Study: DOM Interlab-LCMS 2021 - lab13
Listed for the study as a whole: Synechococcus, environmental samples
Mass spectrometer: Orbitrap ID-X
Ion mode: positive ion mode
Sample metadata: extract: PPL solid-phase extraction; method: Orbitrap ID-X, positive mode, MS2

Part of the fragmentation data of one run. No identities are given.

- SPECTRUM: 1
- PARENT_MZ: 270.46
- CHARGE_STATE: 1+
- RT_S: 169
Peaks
89.15[34]
133.22[27]
173.55[7]
183.29[13]
192.29[7]
210.36[8]
211.27[4]
229.17[7]
229.33[9]
239.39[56]
252.41[10]
270.36[8]
270.38[7]
270.40[16]
270.42[10]
270.44[100]
270.47[9]
270.55[9]

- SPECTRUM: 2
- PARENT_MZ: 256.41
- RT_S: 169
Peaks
89.15[100]
133.22[57]
151.25[5]
177.29[9]
195.32[4]
239.39[73]
256.37[5]
256.40[9]
256.41[6]
256.44[5]
256.52[6]

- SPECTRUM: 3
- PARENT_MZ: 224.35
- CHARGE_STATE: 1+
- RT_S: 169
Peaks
57.00[9]
58.12[7]
60.14[5]
79.13[11]
91.14[7]
93.16[34]
98.07[8]
114.08[100]
121.18[16]
132.11[19]
142.10[51]
156.13[5]
160.13[23]
165.22[21]
224.31[8]
224.35[65]
224.36[10]
224.39[50]

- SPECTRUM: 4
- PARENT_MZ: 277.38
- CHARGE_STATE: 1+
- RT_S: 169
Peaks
126.18[9]
161.21[12]
170.10[8]
173.12[10]
173.54[9]
173.55[9]
214.13[10]
214.15[7]
214.19[5]
231.34[7]
233.36[8]
254.13[9]
259.36[15]
277.35[7]
277.38[100]
277.39[53]
277.43[47]
277.47[15]

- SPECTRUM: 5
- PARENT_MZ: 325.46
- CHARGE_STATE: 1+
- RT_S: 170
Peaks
75.10[11]
93.13[16]
173.54[14]
229.32[6]
243.24[9]
248.34[8]
275.38[9]
279.41[9]
284.58[9]
289.41[10]
290.39[7]
293.40[13]
307.43[41]
308.42[18]
325.46[100]
325.50[63]
325.54[43]
325.62[8]

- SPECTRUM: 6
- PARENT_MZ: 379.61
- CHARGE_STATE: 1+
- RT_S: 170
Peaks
71.16[7]
105.14[5]
146.85[3]
173.54[3]
204.28[4]
232.31[81]
233.31[13]
250.33[100]
251.34[16]
319.44[4]
361.50[6]
363.48[3]
379.53[19]
379.57[17]
379.60[3]

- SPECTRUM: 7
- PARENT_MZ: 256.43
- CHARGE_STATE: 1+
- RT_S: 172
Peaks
89.15[100]
133.22[62]
151.25[6]
173.54[4]
177.29[10]
195.32[6]
239.39[77]
256.37[3]
256.40[10]
256.41[12]
256.44[4]
256.52[6]

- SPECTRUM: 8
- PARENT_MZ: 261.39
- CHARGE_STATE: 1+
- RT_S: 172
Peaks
72.15[3]
84.13[11]
86.18[22]
102.16[2]
130.18[3]
132.23[13]
170.29[2]
173.54[2]
183.29[3]
198.31[3]
215.33[3]
229.32[2]
243.35[8]
244.36[3]
261.39[100]
261.43[7]

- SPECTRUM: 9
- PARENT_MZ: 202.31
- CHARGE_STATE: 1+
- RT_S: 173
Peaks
55.07[21]
79.13[20]
83.13[6]
85.11[40]
93.16[19]
100.17[7]
107.16[28]
110.17[9]
121.18[95]
125.18[15]
139.21[16]
142.23[10]
149.21[98]
167.24[21]
185.26[100]
202.29[13]
202.31[39]
202.38[10]

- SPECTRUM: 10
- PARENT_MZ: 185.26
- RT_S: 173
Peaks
55.07[5]
79.13[13]
85.04[100]
85.11[8]
93.16[8]
97.16[5]
103.07[24]
107.16[7]
107.19[4]
118.10[6]
121.10[7]
121.18[14]
125.18[9]
126.11[11]
144.14[10]
149.21[7]
167.27[4]
173.54[4]

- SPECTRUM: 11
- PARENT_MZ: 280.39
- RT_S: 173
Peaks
164.31[6]
172.09[4]
174.26[6]
202.29[10]
204.30[4]
216.13[6]
217.17[4]
220.28[8]
220.31[4]
230.31[4]
234.34[5]
248.34[15]
262.37[22]
280.37[29]
280.40[48]
280.41[8]
280.43[40]
280.47[100]

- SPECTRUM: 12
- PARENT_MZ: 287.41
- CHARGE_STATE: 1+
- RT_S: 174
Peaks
61.07[12]
75.10[47]
81.15[5]
93.16[5]
98.16[4]
107.19[4]
119.20[5]
161.26[10]
173.54[5]
173.55[7]
179.28[10]
209.31[4]
221.34[5]
227.12[5]
243.38[6]
287.39[10]
287.42[100]
287.46[9]

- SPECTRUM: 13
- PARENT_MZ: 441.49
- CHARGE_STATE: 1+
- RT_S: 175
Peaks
173.54[9]
173.55[25]
254.37[9]
259.36[8]
272.37[9]
283.41[16]
284.41[100]
286.43[61]
300.42[10]
314.45[21]
315.46[11]
361.45[15]
361.49[10]
389.47[10]
389.51[9]
407.50[19]
407.54[13]
425.53[14]

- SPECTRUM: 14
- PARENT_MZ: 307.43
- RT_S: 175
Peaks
59.11[6]
84.16[8]
137.20[8]
178.29[6]
221.12[7]
243.35[6]
245.37[14]
248.34[6]
261.38[7]
263.40[10]
271.38[13]
275.37[8]
289.40[28]
290.36[5]
307.43[100]
307.47[63]
307.51[14]
307.56[6]

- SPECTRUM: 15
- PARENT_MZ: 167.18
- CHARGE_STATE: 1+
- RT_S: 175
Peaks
57.02[10]
57.09[7]
79.13[8]
85.04[100]
93.16[5]
103.07[21]
107.16[5]
107.19[9]
109.17[5]
121.10[12]
121.18[5]
126.11[5]
143.18[7]
144.14[5]
149.24[5]
167.19[15]
167.24[7]
167.27[6]

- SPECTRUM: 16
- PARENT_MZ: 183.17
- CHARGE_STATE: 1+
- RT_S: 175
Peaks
57.00[17]
73.01[12]
81.15[5]
87.11[4]
91.04[7]
95.18[5]
98.07[6]
109.17[3]
114.08[100]
119.09[7]
123.20[14]
127.18[6]
132.11[17]
137.23[4]
142.10[19]
160.13[5]
165.25[3]
183.30[7]

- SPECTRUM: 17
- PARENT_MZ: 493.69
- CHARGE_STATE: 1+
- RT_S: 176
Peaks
84.13[5]
126.18[27]
138.19[100]
139.20[9]
144.21[23]
168.23[40]
173.54[17]
186.26[49]
187.27[4]
204.29[93]
205.29[8]
285.43[7]
290.41[6]
406.37[3]
476.64[6]
477.62[4]
493.64[5]
493.68[13]

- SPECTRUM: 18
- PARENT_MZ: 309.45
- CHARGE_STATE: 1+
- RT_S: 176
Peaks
59.11[35]
84.16[13]
85.11[4]
97.12[8]
117.21[5]
173.54[10]
232.33[6]
246.36[6]
259.36[6]
268.38[8]
273.39[8]
277.39[7]
291.39[8]
291.42[16]
292.41[11]
309.41[11]
309.45[100]
309.49[32]

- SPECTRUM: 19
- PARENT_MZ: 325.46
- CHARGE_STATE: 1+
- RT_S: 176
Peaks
75.10[13]
93.13[16]
139.18[21]
259.34[9]
261.38[9]
262.37[10]
279.41[11]
284.39[8]
289.40[9]
293.40[10]
307.43[39]
308.38[8]
308.42[19]
308.46[13]
325.46[100]
325.50[84]
325.54[37]
325.61[10]

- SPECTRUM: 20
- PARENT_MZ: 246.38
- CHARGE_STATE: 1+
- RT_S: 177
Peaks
83.13[8]
84.13[11]
97.16[7]
100.17[7]
110.17[22]
115.09[4]
125.18[100]
126.18[20]
142.23[40]
146.20[7]
152.22[18]
173.55[8]
177.15[6]
184.28[47]
188.26[10]
246.36[11]
246.38[10]
246.39[67]

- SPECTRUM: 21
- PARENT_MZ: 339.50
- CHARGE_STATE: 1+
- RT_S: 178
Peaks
137.21[4]
153.22[4]
154.25[6]
173.55[9]
209.26[9]
226.31[59]
236.30[3]
249.42[4]
267.45[10]
277.44[14]
321.43[4]
321.46[5]
322.41[4]
322.45[9]
339.46[6]
339.50[100]
339.53[18]
339.57[4]

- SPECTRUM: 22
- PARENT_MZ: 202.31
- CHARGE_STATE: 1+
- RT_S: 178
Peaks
85.11[4]
105.17[3]
115.09[4]
118.18[30]
132.21[8]
143.22[4]
144.22[19]
145.24[4]
146.20[88]
149.17[7]
159.25[10]
160.23[4]
170.23[6]
173.54[4]
188.26[100]

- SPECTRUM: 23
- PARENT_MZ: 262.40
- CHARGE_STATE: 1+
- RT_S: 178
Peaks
86.18[15]
111.15[6]
115.15[19]
127.20[9]
173.54[17]
186.26[6]
187.27[10]
189.29[14]
203.28[7]
203.32[24]
217.31[13]
217.35[13]
223.20[5]
231.34[100]
245.33[57]
245.37[43]
246.32[10]
246.36[13]

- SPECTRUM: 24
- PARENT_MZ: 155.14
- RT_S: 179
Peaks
67.12[21]
73.01[100]
73.15[11]
81.15[22]
91.04[85]
95.14[27]
97.12[18]
109.07[19]
109.17[21]
113.17[9]
114.08[93]
114.20[42]
127.20[21]
132.10[51]
155.14[9]
155.19[9]
155.22[62]
155.31[34]

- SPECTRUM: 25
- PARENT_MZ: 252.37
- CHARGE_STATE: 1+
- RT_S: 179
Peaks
59.11[15]
87.13[32]
89.15[65]
95.18[5]
103.14[100]
103.18[8]
121.21[19]
126.14[6]
131.20[23]
133.22[36]
147.21[5]
173.54[4]
207.33[13]
208.30[4]
221.31[4]
235.34[8]
235.38[4]
236.33[4]

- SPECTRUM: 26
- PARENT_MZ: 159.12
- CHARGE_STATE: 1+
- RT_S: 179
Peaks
55.99[79]
71.12[20]
72.00[9]
73.01[17]
77.01[7]
85.11[16]
91.04[21]
91.14[7]
95.18[10]
102.63[6]
115.09[58]
115.17[9]
126.09[9]
132.21[7]
136.08[14]
154.11[11]
159.25[100]
159.27[9]

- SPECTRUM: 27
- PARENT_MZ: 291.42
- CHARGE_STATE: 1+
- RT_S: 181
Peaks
105.14[6]
136.20[5]
152.22[5]
173.55[8]
204.28[5]
206.31[8]
228.33[4]
232.30[23]
245.37[5]
246.36[6]
247.33[4]
250.33[13]
251.29[5]
259.36[4]
273.39[13]
291.37[12]
291.42[100]
291.46[20]

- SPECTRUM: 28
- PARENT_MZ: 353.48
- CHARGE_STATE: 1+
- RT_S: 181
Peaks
173.54[33]
205.29[8]
231.12[11]
249.15[20]
275.38[9]
290.39[10]
290.43[9]
307.43[13]
308.42[11]
317.43[9]
318.41[18]
325.51[18]
335.46[16]
335.49[12]
336.44[28]
353.48[55]
353.52[100]
353.56[46]

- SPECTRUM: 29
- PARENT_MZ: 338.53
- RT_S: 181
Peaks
153.22[6]
154.25[7]
209.26[11]
226.31[82]
236.30[4]
249.42[7]
250.40[6]
267.45[17]
277.44[13]
307.43[7]
321.43[13]
321.46[6]
321.48[7]
322.45[6]
338.46[15]
338.50[29]
338.53[100]
338.57[20]

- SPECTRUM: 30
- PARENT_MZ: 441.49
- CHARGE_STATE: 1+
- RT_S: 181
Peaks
211.28[2]
223.33[2]
226.30[2]
241.36[2]
253.37[2]
258.35[2]
267.40[2]
271.36[2]
283.41[39]
284.41[4]
285.43[21]
286.43[2]
297.44[2]
299.42[4]
313.45[7]
314.46[3]
441.49[100]
